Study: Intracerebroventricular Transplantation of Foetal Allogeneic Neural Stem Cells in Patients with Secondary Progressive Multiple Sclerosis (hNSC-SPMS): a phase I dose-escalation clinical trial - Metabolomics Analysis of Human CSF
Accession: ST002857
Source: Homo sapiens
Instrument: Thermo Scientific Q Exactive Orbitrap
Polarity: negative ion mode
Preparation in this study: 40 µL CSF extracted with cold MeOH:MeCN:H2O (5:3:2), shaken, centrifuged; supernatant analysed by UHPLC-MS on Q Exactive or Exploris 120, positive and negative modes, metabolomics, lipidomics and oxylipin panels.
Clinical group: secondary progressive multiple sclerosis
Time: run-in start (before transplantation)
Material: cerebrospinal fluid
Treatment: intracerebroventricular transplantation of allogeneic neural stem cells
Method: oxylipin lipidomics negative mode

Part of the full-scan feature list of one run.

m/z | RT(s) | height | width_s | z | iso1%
225.0314 | 36 | 3.3e4 | 2 | - | -
428.9615 | 36 | 2.7e5 | 2 | - | -
564.9378 | 36 | 2.6e5 | 2 | - | -
396.8910 | 36 | 1.2e5 | 2 | - | -
646.9403 | 36 | 1.1e5 | 2 | - | -
714.9282 | 36 | 9.6e4 | 2 | - | -
530.8660 | 36 | 9.3e4 | 2 | - | -
485.0356 | 36 | 8.5e4 | 2 | - | -
304.9479 | 36 | 7.4e4 | 1 | - | -
600.8539 | 36 | 6.7e4 | 1 | - | -
445.0548 | 36 | 6.6e4 | 2 | - | -
601.8510 | 36 | 5.8e4 | 1 | - | -
439.8884 | 36 | 5.8e4 | 1 | - | -
358.9586 | 36 | 5.7e4 | 1 | - | -
548.8578 | 36 | 5.7e4 | 1 | - | -
398.8859 | 36 | 5.1e4 | 2 | - | -
668.8415 | 36 | 5.1e4 | 1 | - | -
172.0619 | 36 | 3.7e4 | 2 | - | -
781.8633 | 36 | 2.9e5 | 1 | - | -
496.9503 | 36 | 2.6e5 | 2 | - | -
632.9257 | 36 | 2.4e5 | 2 | - | -
700.9125 | 36 | 2.0e5 | 2 | - | -
650.8669 | 36 | 1.9e5 | 2 | - | -
747.8694 | 36 | 1.9e5 | 1 | - | -
793.3625 | 36 | 1.8e5 | 1 | - | -
768.9001 | 36 | 1.6e5 | 2 | - | -
718.8540 | 36 | 1.5e5 | 2 | - | -
578.9533 | 36 | 1.2e5 | 2 | - | -
598.8535 | 36 | 9.3e4 | 2 | - | -
417.0483 | 36 | 8.3e4 | 2 | - | -
621.0105 | 36 | 7.8e4 | 1 | - | -
553.0234 | 36 | 7.5e4 | 1 | - | -
748.3710 | 36 | 7.1e4 | 1 | - | -
730.8290 | 36 | 6.2e4 | 1 | - | -
669.8396 | 36 | 6.2e4 | 1 | - | -
526.8664 | 36 | 6.0e4 | 2 | - | -
142.9950 | 36 | 5.1e4 | 2 | - | -
533.8643 | 36 | 4.9e4 | 1 | - | -
290.9714 | 36 | 4.9e4 | 1 | - | -
511.1170 | 36 | 4.0e4 | 3 | - | -
582.8800 | 37 | 2.0e5 | 2 | - | -
690.8800 | 37 | 1.9e5 | 1 | - | -
514.8933 | 37 | 1.7e5 | 2 | - | -
400.9092 | 37 | 1.6e5 | 1 | - | -
786.8419 | 37 | 1.1e5 | 2 | - | -
173.1035 | 37 | 1.1e5 | 3 | - | -
248.5493 | 37 | 8.5e4 | 1 | - | -
131.0814 | 37 | 8.0e4 | 3 | - | -
581.0287 | 37 | 5.7e4 | 1 | - | -
513.0413 | 37 | 5.0e4 | 2 | - | -
254.9169 | 37 | 2.6e5 | 3 | - | -
322.9043 | 37 | 1.6e5 | 2 | - | -
242.9434 | 37 | 1.6e5 | 3 | - | -
422.8966 | 37 | 1.3e5 | 2 | - | -
186.9287 | 38 | 1.9e5 | 4 | - | -
350.9453 | 38 | 1.4e5 | 1 | - | -
336.8487 | 38 | 1.2e5 | 2 | - | -
232.8967 | 38 | 2.9e5 | 2 | - | -
236.8561 | 38 | 2.8e5 | 4 | - | -
244.8880 | 38 | 2.7e5 | 2 | - | -
334.8516 | 38 | 2.7e5 | 2 | - | -
654.6715 | 38 | 2.5e5 | 2 | - | -
176.8998 | 38 | 2.4e5 | 2 | - | -
714.6276 | 38 | 2.4e5 | 2 | - | -
332.8545 | 38 | 2.3e5 | 2 | - | -
292.8180 | 38 | 2.2e5 | 2 | - | -
294.8147 | 38 | 2.1e5 | 4 | - | -
544.7448 | 38 | 2.0e5 | 1 | - | -
274.9566 | 38 | 1.8e5 | 1 | - | -
718.6209 | 38 | 1.7e5 | 1 | - | -
774.5832 | 38 | 1.6e5 | 1 | - | -
772.5872 | 38 | 1.5e5 | 1 | - | -
268.8613 | 38 | 1.1e5 | 1 | - | -
602.7037 | 38 | 3.1e5 | 2 | - | -
644.6425 | 38 | 2.9e5 | 2 | - | -
704.5988 | 38 | 2.9e5 | 2 | - | -
660.6619 | 38 | 2.6e5 | 2 | - | -
324.8228 | 38 | 2.5e5 | 4 | - | -
342.9134 | 38 | 2.2e5 | 2 | - | -
594.6720 | 38 | 2.2e5 | 2 | - | -
400.8719 | 38 | 2.2e5 | 2 | - | -
350.8112 | 38 | 2.2e5 | 3 | - | -
282.9580 | 38 | 2.1e5 | 2 | - | -
274.9264 | 38 | 2.1e5 | 2 | - | -
398.8750 | 38 | 2.1e5 | 1 | - | -
213.0488 | 38 | 2.1e5 | 2 | - | -
292.8528 | 38 | 2.1e5 | 2 | - | -
478.7074 | 38 | 2.0e5 | 2 | - | -
632.7065 | 38 | 1.7e5 | 1 | - | -
516.7892 | 38 | 1.6e5 | 2 | - | -
270.9800 | 38 | 1.5e5 | 2 | - | -
682.6325 | 38 | 1.4e5 | 2 | - | -
164.9264 | 38 | 1.3e5 | 2 | - | -
326.8199 | 38 | 1.3e5 | 2 | - | -
708.5918 | 39 | 3.1e5 | 2 | - | -
260.9634 | 39 | 3.0e5 | 3 | - | -
596.6226 | 39 | 2.9e5 | 3 | - | -
642.6015 | 39 | 2.9e5 | 3 | - | -
294.8036 | 39 | 2.9e5 | 6 | - | -
264.8670 | 39 | 2.7e5 | 3 | - | -
634.6133 | 39 | 2.5e5 | 4 | - | -
594.6253 | 39 | 2.4e5 | 5 | - | -
264.9274 | 39 | 2.4e5 | 3 | - | -
700.5594 | 39 | 2.4e5 | 4 | - | -
764.5541 | 39 | 2.2e5 | 2 | - | -
214.9699 | 39 | 2.0e5 | 2 | - | -
766.5507 | 39 | 1.9e5 | 1 | - | -
392.8406 | 39 | 1.8e5 | 2 | - | -
164.9085 | 39 | 1.8e5 | 4 | - | -
180.0587 | 39 | 1.6e5 | 1 | - | -
322.8257 | 39 | 1.6e5 | 3 | - | -
606.6518 | 39 | 1.6e5 | 1 | - | -
604.6540 | 39 | 1.6e5 | 1 | - | -
652.6300 | 39 | 1.6e5 | 1 | - | -
604.6145 | 39 | 1.3e5 | 2 | - | -
352.7737 | 39 | 1.2e5 | 3 | - | -
488.7354 | 39 | 1.1e5 | 1 | - | -
526.6840 | 39 | 3.0e5 | 3 | - | -
408.7699 | 39 | 2.9e5 | 3 | - | -
266.8642 | 39 | 2.9e5 | 4 | - | -
292.8067 | 39 | 2.6e5 | 5 | - | -
206.9079 | 39 | 2.6e5 | 5 | - | -
388.8463 | 39 | 2.6e5 | 6 | - | -
754.5259 | 39 | 2.5e5 | 3 | - | -
208.9049 | 39 | 2.2e5 | 4 | - | -
564.7192 | 39 | 1.9e5 | 6 | - | -
468.7254 | 39 | 1.9e5 | 2 | - | -
538.6628 | 39 | 1.7e5 | 2 | - | -
536.6657 | 39 | 1.6e5 | 3 | - | -
480.7046 | 39 | 1.6e5 | 2 | - | -
598.6207 | 39 | 1.5e5 | 2 | - | -
605.6127 | 39 | 1.5e5 | 2 | - | -
446.8049 | 39 | 1.3e5 | 2 | - | -
668.5852 | 39 | 1.2e5 | 2 | - | -
350.7766 | 39 | 1.1e5 | 3 | - | -
634.5915 | 39 | 1.1e5 | 1 | - | -
194.9724 | 39 | 2.7e5 | 5 | - | -
120.9535 | 39 | 2.5e5 | 4 | - | -
659.5555 | 39 | 2.2e5 | 3 | - | -
448.8018 | 39 | 2.0e5 | 6 | - | -
154.0611 | 39 | 2.0e5 | 12 | - | -
756.5229 | 39 | 2.0e5 | 2 | - | -
296.8008 | 39 | 1.7e5 | 4 | - | -
247.0307 | 39 | 1.5e5 | 3 | - | -
655.5390 | 39 | 2.5e5 | 4 | - | -
692.5271 | 39 | 2.2e5 | 5 | - | -
254.8985 | 39 | 2.2e5 | 4 | - | -
670.6849 | 39 | 2.0e5 | 8 | - | -
598.6003 | 39 | 1.9e5 | 2 | - | -
590.5891 | 39 | 1.8e5 | 4 | - | -
600.5976 | 39 | 1.8e5 | 3 | - | -
663.5712 | 39 | 1.4e5 | 2 | - | -
744.4979 | 40 | 2.9e5 | 6 | - | -
314.7942 | 40 | 2.6e5 | 5 | - | -
681.5246 | 40 | 2.5e5 | 3 | - | -
612.7254 | 40 | 2.4e5 | 7 | - | -
518.6522 | 40 | 2.4e5 | 5 | - | -
530.6312 | 40 | 2.3e5 | 6 | - | -
657.5584 | 40 | 2.1e5 | 4 | - | -
252.9012 | 40 | 2.1e5 | 4 | - | -
771.4575 | 40 | 2.0e5 | 3 | - | -
398.6947 | 40 | 1.9e5 | 4 | - | -
258.8325 | 40 | 1.6e5 | 4 | - | -
624.5840 | 40 | 2.8e5 | 5 | - | -
655.5157 | 40 | 2.7e5 | 5 | - | -
741.4807 | 40 | 2.6e5 | 3 | - | -
593.5867 | 40 | 2.6e5 | 3 | - | -
464.6420 | 40 | 2.5e5 | 4 | - | -
501.0867 | 40 | 2.3e5 | 11 | - | -
596.5821 | 40 | 2.3e5 | 4 | - | -
597.5806 | 40 | 1.8e5 | 4 | - | -
614.7220 | 40 | 1.6e5 | 5 | - | -
460.6937 | 40 | 1.4e5 | 4 | - | -
662.5278 | 40 | 1.4e5 | 3 | - | -
713.4978 | 40 | 1.3e5 | 2 | - | -
240.9817 | 40 | 3.1e5 | 4 | - | -
622.5659 | 40 | 2.9e5 | 3 | - | -
582.5565 | 40 | 2.9e5 | 4 | - | -
376.8962 | 40 | 2.6e5 | 7 | - | -
318.9376 | 40 | 2.4e5 | 7 | - | -
226.8158 | 40 | 2.1e5 | 4 | - | -
492.8136 | 40 | 2.0e5 | 7 | - | -
642.5554 | 40 | 1.5e5 | 3 | - | -
146.0641 | 40 | 1.4e5 | 4 | - | -
588.5915 | 41 | 3.1e5 | 6 | - | -
110.9246 | 41 | 3.0e5 | 4 | - | -
574.1094 | 41 | 3.0e5 | 11 | - | -
434.8548 | 41 | 2.8e5 | 8 | - | -
246.8062 | 41 | 2.8e5 | 4 | - | -
438.8492 | 41 | 2.5e5 | 7 | - | -
260.9792 | 41 | 2.5e5 | 7 | - | -
748.4910 | 41 | 2.5e5 | 5 | - | -
472.6734 | 41 | 2.4e5 | 4 | - | -
304.7652 | 41 | 2.4e5 | 5 | - | -
599.5550 | 41 | 2.3e5 | 4 | - | -
219.0449 | 41 | 2.3e5 | 7 | - | -
254.8380 | 41 | 2.1e5 | 5 | - | -
739.4574 | 41 | 1.9e5 | 5 | - | -
651.5464 | 41 | 1.8e5 | 3 | - | -
630.5329 | 41 | 1.6e5 | 3 | - | -
110.8977 | 41 | 1.6e5 | 2 | - | -
352.7623 | 41 | 1.6e5 | 3 | - | -
712.5003 | 41 | 1.6e5 | 3 | - | -
400.7382 | 41 | 1.6e5 | 5 | - | -
262.7841 | 41 | 1.5e5 | 3 | - | -
636.5667 | 41 | 1.3e5 | 2 | - | -
256.8353 | 41 | 3.0e5 | 5 | - | -
625.5615 | 41 | 2.7e5 | 5 | - | -
624.7370 | 41 | 1.9e5 | 5 | - | -
644.5540 | 41 | 1.9e5 | 4 | - | -
346.7276 | 41 | 1.9e5 | 4 | - | -
392.7065 | 41 | 1.8e5 | 4 | - | -
599.5992 | 41 | 1.7e5 | 4 | - | -
706.4839 | 41 | 3.0e5 | 4 | - | -
456.6543 | 41 | 3.0e5 | 4 | - | -
638.5180 | 41 | 2.9e5 | 4 | - | -
320.9347 | 41 | 2.7e5 | 8 | - | -
696.4765 | 41 | 2.7e5 | 4 | - | -
683.5210 | 41 | 2.6e5 | 3 | - | -
634.5686 | 41 | 2.5e5 | 5 | - | -
705.4889 | 41 | 2.3e5 | 4 | - | -
404.6863 | 41 | 2.2e5 | 5 | - | -
112.9218 | 41 | 2.1e5 | 4 | - | -
769.4345 | 41 | 2.1e5 | 2 | - | -
248.8033 | 41 | 2.1e5 | 4 | - | -
654.5172 | 41 | 2.0e5 | 4 | - | -
244.8092 | 41 | 2.0e5 | 4 | - | -
306.7624 | 41 | 1.9e5 | 4 | - | -
134.8824 | 41 | 1.9e5 | 4 | - | -
645.5324 | 41 | 1.9e5 | 5 | - | -
312.7970 | 41 | 1.7e5 | 5 | - | -
698.4738 | 41 | 1.6e5 | 3 | - | -
670.6079 | 41 | 1.5e5 | 4 | - | -
276.7892 | 41 | 1.5e5 | 3 | - | -
412.7180 | 41 | 1.5e5 | 4 | - | -
688.4896 | 41 | 1.4e5 | 3 | - | -
595.5605 | 41 | 1.2e5 | 2 | - | -
185.9931 | 42 | 3.0e5 | 5 | - | -
616.6430 | 42 | 2.8e5 | 4 | - | -
514.6131 | 42 | 2.7e5 | 4 | - | -
744.4495 | 42 | 2.6e5 | 4 | 1 | 59
646.1315 | 42 | 2.5e5 | 6 | - | -
657.5134 | 42 | 2.4e5 | 4 | 1 | 63
201.0341 | 42 | 2.3e5 | 7 | - | -
108.9006 | 42 | 2.2e5 | 3 | - | -
340.7366 | 42 | 2.2e5 | 4 | - | -
316.7911 | 42 | 2.2e5 | 5 | - | -
690.4858 | 42 | 2.2e5 | 4 | - | -
587.5739 | 42 | 2.1e5 | 6 | - | -
494.7345 | 42 | 2.1e5 | 5 | - | -
423.0739 | 42 | 2.0e5 | 8 | - | -
224.9793 | 42 | 1.7e5 | 4 | - | -
466.6819 | 42 | 1.6e5 | 4 | - | -
640.5152 | 42 | 1.6e5 | 2 | - | -
185.9807 | 42 | 1.6e5 | 3 | - | -
380.8904 | 42 | 1.5e5 | 7 | - | -
672.6800 | 42 | 1.5e5 | 5 | - | -
719.1498 | 42 | 1.3e5 | 6 | - | -
436.7760 | 42 | 2.9e5 | 4 | - | -
237.0018 | 42 | 2.9e5 | 3 | - | -
186.9407 | 42 | 2.8e5 | 3 | - | -
612.6495 | 42 | 2.7e5 | 6 | - | -
628.5365 | 42 | 2.7e5 | 4 | 1 | 57
144.9537 | 42 | 2.6e5 | 4 | - | -
672.5148 | 42 | 2.6e5 | 5 | - | -
598.5564 | 42 | 2.5e5 | 3 | - | -
686.4933 | 42 | 2.4e5 | 4 | - | -
742.4524 | 42 | 2.4e5 | 5 | - | -
597.5578 | 42 | 2.3e5 | 4 | - | -
222.9987 | 42 | 2.2e5 | 5 | - | -
732.5589 | 42 | 2.0e5 | 6 | - | -
774.4280 | 42 | 1.9e5 | 4 | - | -
198.9593 | 42 | 1.9e5 | 2 | - | -
552.6939 | 42 | 1.6e5 | 4 | - | -
653.5190 | 42 | 1.4e5 | 3 | - | -
160.9851 | 42 | 1.3e5 | 2 | - | -
390.8436 | 42 | 3.0e5 | 7 | - | -
173.0083 | 42 | 2.9e5 | 7 | - | -
708.4816 | 42 | 2.6e5 | 4 | - | -
672.6046 | 42 | 2.6e5 | 6 | - | -
763.4466 | 42 | 2.6e5 | 4 | - | -
279.0390 | 42 | 2.5e5 | 7 | - | -
675.5103 | 42 | 2.3e5 | 4 | - | -
196.9621 | 42 | 2.3e5 | 3 | - | -
330.9160 | 42 | 2.2e5 | 4 | - | -
408.8594 | 42 | 2.1e5 | 3 | - | -
248.9782 | 42 | 2.1e5 | 3 | - | -
350.9007 | 42 | 1.9e5 | 2 | - | -
320.8403 | 42 | 1.8e5 | 2 | - | -
162.9770 | 42 | 1.7e5 | 2 | - | -
262.9761 | 42 | 1.7e5 | 8 | - | -
773.4277 | 42 | 1.7e5 | 3 | - | -
524.5974 | 42 | 1.5e5 | 3 | - | -
450.7996 | 42 | 1.4e5 | 3 | - | -
754.4353 | 42 | 1.4e5 | 3 | - | -
674.6002 | 43 | 2.3e5 | 5 | - | -
508.7574 | 43 | 2.1e5 | 6 | - | -
566.7163 | 43 | 2.0e5 | 6 | - | -
336.8714 | 43 | 1.8e5 | 4 | - | -
142.9975 | 43 | 1.8e5 | 4 | - | -
274.9263 | 43 | 1.3e5 | 3 | - | -
194.9848 | 43 | 2.9e5 | 4 | - | -
506.7604 | 43 | 2.5e5 | 6 | - | -
622.6783 | 43 | 1.9e5 | 6 | - | -
149.0444 | 43 | 1.9e5 | 5 | - | -
624.6747 | 43 | 1.7e5 | 6 | - | -
730.5626 | 43 | 1.7e5 | 7 | - | -
124.0504 | 43 | 1.6e5 | 4 | - | -
267.0732 | 43 | 1.5e5 | 4 | - | -
143.0338 | 43 | 3.1e5 | 4 | - | -
283.1035 | 43 | 3.0e5 | 3 | - | -
354.8490 | 43 | 2.3e5 | 2 | - | -
131.0336 | 43 | 2.1e5 | 4 | - | -
356.8460 | 43 | 2.0e5 | 2 | - | -
187.0371 | 43 | 2.0e5 | 6 | - | -
171.0265 | 43 | 1.8e5 | 1 | - | -
412.8077 | 43 | 1.8e5 | 2 | - | -
528.7245 | 43 | 1.7e5 | 2 | - | -
646.6388 | 43 | 1.7e5 | 2 | - | -
148.0506 | 43 | 1.6e5 | 3 | - | -
414.8045 | 44 | 2.2e5 | 3 | - | -
120.0554 | 44 | 2.1e5 | 5 | - | -
298.8873 | 44 | 2.1e5 | 2 | - | -
170.9434 | 44 | 1.9e5 | 2 | - | -
592.6747 | 44 | 1.6e5 | 2 | - | -
292.8181 | 44 | 1.6e5 | 7 | - | -
586.6832 | 44 | 1.3e5 | 2 | - | -
136.0505 | 44 | 1.3e5 | 3 | - | -
575.1067 | 44 | 1.0e5 | 7 | - | -
297.1192 | 44 | 2.6e5 | 2 | - | -
177.0105 | 44 | 2.4e5 | 2 | - | -
215.3617 | 44 | 2.3e5 | 4 | - | -
229.0690 | 44 | 1.8e5 | 2 | - | -
207.0504 | 44 | 1.4e5 | 4 | - | -
352.7736 | 44 | 1.3e5 | 7 | - | -
151.0600 | 44 | 1.3e5 | 3 | - | -
214.7063 | 44 | 1.2e5 | 3 | - | -
277.0509 | 44 | 1.1e5 | 5 | - | -
130.9430 | 44 | 9.2e4 | 3 | - | -
100.9322 | 44 | 1.2e5 | 3 | - | -
156.8944 | 44 | 9.4e4 | 4 | - | -
214.7017 | 45 | 1.8e5 | 3 | - | -
122.0347 | 45 | 8.8e4 | 2 | - | -
752.4381 | 45 | 1.2e5 | 3 | - | -
793.4630 | 45 | 1.0e5 | 3 | - | -
248.8034 | 45 | 9.9e4 | 5 | - | -
185.9808 | 45 | 8.9e4 | 2 | - | -
750.4406 | 45 | 8.7e4 | 3 | - | -
630.5310 | 45 | 8.4e4 | 2 | - | -
132.9222 | 45 | 6.1e4 | 2 | - | -
789.4679 | 45 | 1.8e5 | 5 | - | -
166.8341 | 45 | 1.5e5 | 2 | - | -
274.9885 | 45 | 1.5e5 | 7 | - | -
791.4655 | 45 | 1.3e5 | 5 | - | -
787.4708 | 45 | 1.2e5 | 4 | - | -
395.0960 | 45 | 1.1e5 | 4 | - | -
241.0118 | 45 | 1.1e5 | 4 | - | -
473.6536 | 45 | 8.3e4 | 3 | - | -
281.0361 | 45 | 7.7e4 | 5 | - | -
170.8323 | 46 | 3.1e5 | 3 | - | -
272.9915 | 46 | 2.6e5 | 8 | - | -
267.9444 | 46 | 1.9e5 | 3 | - | -
168.8353 | 46 | 1.8e5 | 3 | - | -
564.7813 | 46 | 1.4e5 | 3 | - | -
172.8292 | 46 | 1.3e5 | 2 | - | -
566.7784 | 46 | 1.3e5 | 3 | - | -
228.9932 | 46 | 1.2e5 | 5 | - | -
245.0432 | 46 | 6.1e4 | 1 | - | -
468.6905 | 46 | 5.3e4 | 4 | - | -
238.8914 | 46 | 5.2e4 | 2 | - | -
257.8191 | 46 | 2.4e5 | 2 | - | -
255.8221 | 46 | 2.2e5 | 2 | - | -
343.8917 | 46 | 1.4e5 | 2 | - | -
255.8399 | 46 | 1.3e5 | 2 | - | -
307.9151 | 46 | 9.1e4 | 2 | - | -
136.0321 | 46 | 6.1e4 | 3 | - | -
151.0251 | 46 | 2.3e5 | 9 | - | -
232.9881 | 46 | 1.8e5 | 6 | - | -
183.0151 | 46 | 9.2e4 | 4 | - | -
114.9328 | 46 | 7.3e4 | 5 | - | -
274.1045 | 46 | 7.1e4 | 5 | - | -
169.8334 | 46 | 6.5e4 | 5 | - | -
177.8590 | 46 | 5.5e4 | 4 | - | -
482.6360 | 46 | 3.8e4 | 2 | - | -
117.9274 | 47 | 2.0e5 | 6 | - | -
132.8990 | 47 | 1.8e5 | 3 | - | -
156.8648 | 47 | 1.5e5 | 3 | - | -
642.6913 | 47 | 1.1e5 | 4 | - | -
118.8985 | 47 | 9.2e4 | 3 | - | -
355.8926 | 47 | 9.0e4 | 5 | - | -
191.0554 | 47 | 7.5e4 | 3 | - | -
118.9256 | 47 | 7.0e4 | 5 | - | -
180.8588 | 47 | 6.9e4 | 4 | - | -
760.6057 | 47 | 6.6e4 | 3 | - | -
302.7680 | 47 | 6.4e4 | 4 | - | -
614.5299 | 47 | 5.9e4 | 3 | - | -
649.1264 | 47 | 5.9e4 | 4 | - | -
436.6596 | 47 | 5.8e4 | 4 | - | -
524.5976 | 47 | 5.5e4 | 3 | - | -
226.9764 | 47 | 5.4e4 | 3 | - | -
